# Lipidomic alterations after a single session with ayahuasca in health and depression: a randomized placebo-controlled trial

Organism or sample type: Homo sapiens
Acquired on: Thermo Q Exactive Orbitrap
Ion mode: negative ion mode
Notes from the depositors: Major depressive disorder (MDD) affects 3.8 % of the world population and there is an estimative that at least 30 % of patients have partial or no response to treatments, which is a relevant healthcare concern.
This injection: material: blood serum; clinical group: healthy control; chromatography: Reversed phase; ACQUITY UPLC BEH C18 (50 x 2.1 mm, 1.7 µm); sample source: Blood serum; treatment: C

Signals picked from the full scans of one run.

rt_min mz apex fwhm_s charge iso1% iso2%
4.48 217.1080 8.0e4 107 - - -
4.48 301.1656 7.4e4 24 - - -
4.48 141.0260 6.9e4 10 - - -
4.48 333.1552 6.9e4 7 - - -
4.48 217.0200 6.5e4 12 - - -
4.49 146.9712 1.5e5 15 - - -
4.49 375.1660 8.8e4 5 - - -
4.49 494.8283 8.6e4 19 - - -
4.49 410.1619 7.7e4 17 - - -
4.49 157.9940 6.4e4 10 - - -
4.49 127.9965 6.3e4 5 - - -
4.51 387.2024 8.6e4 80 - - -
4.51 428.9151 6.9e4 18 - - -
4.51 347.1709 6.3e4 6 - - -
4.52 345.1553 7.9e4 40 - - -
4.52 381.0328 6.5e4 17 - - -
4.52 149.0094 6.4e4 4 - - -
4.53 300.0813 9.6e4 8 - - -
4.53 316.9249 9.5e4 13 - - -
4.53 173.0454 8.5e4 41 - - -
4.53 389.0763 7.2e4 18 - - -
4.54 517.0032 7.5e4 11 - - -
4.55 276.9313 9.1e4 52 - - -
4.55 169.1232 7.1e4 4 - - -
4.55 375.2024 6.9e4 11 - - -
4.57 445.2435 6.8e4 13 - - -
4.58 406.9359 9.1e4 23 - - -
4.58 298.2467 8.0e4 22 - - -
4.58 153.0921 7.0e4 11 - - -
4.58 358.9504 6.9e4 7 - - -
4.58 116.9286 6.8e4 12 - - -
4.58 257.1762 6.6e4 8 - - -
4.58 334.9929 6.2e4 4 - - -
4.59 141.0114 2.6e5 7 - - -
4.59 407.2650 6.8e4 11 - - -
4.59 293.9453 6.4e4 16 - - -
4.60 215.1651 6.8e4 50 - - -
4.62 194.9399 8.1e4 29 - - -
4.62 197.1183 6.6e4 23 - - -
4.62 483.2632 6.4e4 5 - - -
4.63 146.9716 1.5e5 29 - - -
4.63 274.9620 8.9e4 32 - - -
4.63 257.2395 7.3e4 30 - - -
4.63 396.8761 6.6e4 14 - - -
4.64 146.9598 1.4e5 12 - - -
4.64 216.9858 7.2e4 16 - - -
4.64 301.0778 7.1e4 11 - - -
4.64 251.1482 6.8e4 15 - - -
4.64 139.0765 6.6e4 7 - - -
4.64 163.0764 6.6e4 6 - - -
4.64 172.9501 6.5e4 8 - - -
4.66 118.9182 6.6e4 28 - - -
4.68 163.0400 8.0e4 31 - - -
4.68 128.0046 6.5e4 7 - - -
4.69 285.2071 7.1e4 6 - - -
4.69 225.1494 6.6e4 28 - - -
4.70 534.8209 7.3e4 11 - - -
4.70 189.0072 6.9e4 23 - - -
4.71 197.0820 6.6e4 7 - - -
4.71 149.0094 6.3e4 9 - - -
4.73 389.0763 8.1e4 30 - - -
4.73 149.0606 7.9e4 13 - - -
4.73 550.8398 6.9e4 5 - - -
4.74 391.3153 9.3e4 13 - - -
4.74 341.1961 8.2e4 21 - - -
4.74 331.1763 8.1e4 32 - - -
4.74 147.9701 7.9e4 16 - - -
4.74 316.9248 7.3e4 18 - - -
4.74 313.2384 6.3e4 7 - - -
4.75 816.5755 1.3e5 34 - - -
4.75 229.1443 1.0e5 32 - - -
4.75 218.9632 8.4e4 54 - - -
4.75 287.0446 7.4e4 13 - - -
4.75 213.1134 6.6e4 10 - - -
4.75 259.1551 6.5e4 40 - - -
4.76 213.0154 7.2e4 23 - - -
4.78 141.0113 2.8e5 19 - - -
4.78 217.0867 1.3e5 15 - - -
4.78 249.1495 7.8e4 10 - - -
4.78 459.2596 6.8e4 7 - - -
4.79 229.1079 8.1e4 11 - - -
4.79 187.1339 8.0e4 42 - - -
4.79 320.9965 7.5e4 7 - - -
4.80 116.0798 8.1e4 34 - - -
4.80 297.2800 7.0e4 12 - - -
4.80 193.0870 6.6e4 14 - - -
4.81 224.0232 8.6e4 118 - - -
4.81 255.1237 8.2e4 42 - - -
4.81 146.9182 7.9e4 47 - - -
4.81 315.1809 7.4e4 9 - - -
4.81 343.1760 7.2e4 55 - - -
4.81 157.9941 7.0e4 20 - - -
4.81 431.2283 6.7e4 16 - - -
4.81 176.9809 6.4e4 4 - - -
4.82 216.9168 1.3e5 25 - - -
4.82 369.3012 6.4e4 6 - - -
4.84 183.0046 8.5e4 29 - - -
4.85 197.9631 2.3e5 77 - - -
4.85 419.2286 6.5e4 9 - - -
4.86 428.9147 7.4e4 23 - - -
4.86 391.3054 6.7e4 10 - - -
4.86 213.0768 6.4e4 8 - - -
4.87 248.0799 1.2e5 28 - - -
4.87 494.3406 7.3e4 11 - - -
4.87 221.0667 7.0e4 10 - - -
4.87 332.8840 6.7e4 12 - - -
4.89 410.1623 1.0e5 29 - - -
4.89 508.8127 7.7e4 6 - - -
4.90 146.9596 1.6e5 6 - - -
4.90 140.9737 8.0e4 8 - - -
4.90 448.8462 6.7e4 14 - - -
4.90 251.1480 6.6e4 4 - - -
4.90 413.2207 6.5e4 22 - - -
4.91 141.0112 2.7e5 13 - - -
4.92 178.9631 9.4e4 157 - - -
4.92 172.1060 8.1e4 21 - - -
4.92 358.9458 7.5e4 10 - - -
4.92 403.1970 7.2e4 35 - - -
4.92 136.8631 6.3e4 14 - - -
4.94 183.0046 7.1e4 4 - - -
4.94 357.1919 7.0e4 8 - - -
4.95 214.1896 6.7e4 10 - - -
4.95 169.9360 6.7e4 15 - - -
4.95 231.0872 6.6e4 6 - - -
4.95 167.0713 6.5e4 15 - - -
4.95 183.0330 6.2e4 6 - - -
4.96 283.1914 7.8e4 24 - - -
4.96 157.0355 7.2e4 35 - - -
4.97 209.0043 8.5e4 35 - - -
4.97 169.0170 8.3e4 54 - - -
4.97 359.2076 6.5e4 8 - - -
4.98 146.9599 1.4e5 6 - - -
4.98 494.3415 7.0e4 8 - - -
5.00 139.0765 7.3e4 7 - - -
5.01 146.9598 1.4e5 21 - - -
5.01 389.1818 8.5e4 26 - - -
5.01 313.1294 8.2e4 6 - - -
5.01 229.1442 7.6e4 13 - - -
5.01 616.3257 7.3e4 14 - - -
5.01 216.9843 7.2e4 6 - - -
5.01 169.1232 6.4e4 13 - - -
5.02 457.9982 9.9e4 79 - - -
5.02 369.3010 8.5e4 20 - - -
5.03 231.9432 8.5e4 23 - - -
5.03 259.1188 8.4e4 30 - - -
5.03 375.2023 7.7e4 12 - - -
5.03 257.1762 6.4e4 10 - - -
5.05 255.9606 8.5e4 37 - - -
5.05 341.1962 6.5e4 21 - - -
5.06 155.1077 9.3e4 85 - - -
5.06 541.3232 7.8e4 23 - - -
5.06 396.1459 7.6e4 17 - - -
5.06 492.2466 7.4e4 15 - - -
5.08 118.9182 7.6e4 18 - - -
5.08 316.9250 6.4e4 5 - - -
5.09 391.3058 8.5e4 20 - - -
5.09 173.0454 8.5e4 21 - - -
5.11 141.0113 2.8e5 15 - - -
5.11 217.0880 1.5e5 27 - - -
5.11 218.9633 8.5e4 15 - - -
5.11 188.9718 8.2e4 32 - - -
5.11 274.9624 7.2e4 11 - - -
5.11 448.9966 6.3e4 12 - - -
5.12 171.0663 9.8e4 46 - - -
5.12 165.0408 8.8e4 18 - - -
5.12 149.0094 8.4e4 24 - - -
5.12 167.9354 6.5e4 11 - - -
5.12 569.2224 6.4e4 11 - - -
5.13 245.1030 6.9e4 12 - - -
5.14 336.9518 9.8e4 60 - - -
5.14 183.0329 6.6e4 12 - - -
5.14 123.0564 6.5e4 15 - - -
5.14 423.3841 6.4e4 7 - - -
5.16 375.1847 2.7e5 6 - - -
5.16 146.9720 1.6e5 48 - - -
5.16 230.0280 9.2e4 74 - - -
5.17 215.1651 1.1e5 21 - - -
5.17 299.1498 9.5e4 101 - - -
5.17 251.1482 9.1e4 13 - - -
5.17 492.9615 6.6e4 7 - - -
5.18 524.9823 6.5e4 7 - - -
5.19 300.2625 8.8e4 21 - - -
5.19 136.8630 7.9e4 17 - - -
5.19 393.1710 7.8e4 14 - - -
5.19 279.0392 6.8e4 8 - - -
5.20 267.2329 1.5e5 98 - - -
5.20 365.2461 1.3e5 4 - - -
5.20 280.2363 1.0e5 15 - - -
5.20 163.0400 9.1e4 19 - - -
5.20 229.1079 8.2e4 33 - - -
5.20 189.9795 8.1e4 11 - - -
5.22 141.0118 2.7e5 16 - - -
5.22 465.3419 1.4e5 7 - - -
5.22 290.9057 7.7e4 34 - - -
5.22 359.2076 6.7e4 7 - - -
5.22 353.9289 6.6e4 6 - - -
5.23 470.2605 1.2e5 41 1 43 -
5.23 358.9516 6.7e4 12 - - -
5.23 221.0669 6.4e4 5 - - -
5.24 418.9129 9.5e4 55 - - -
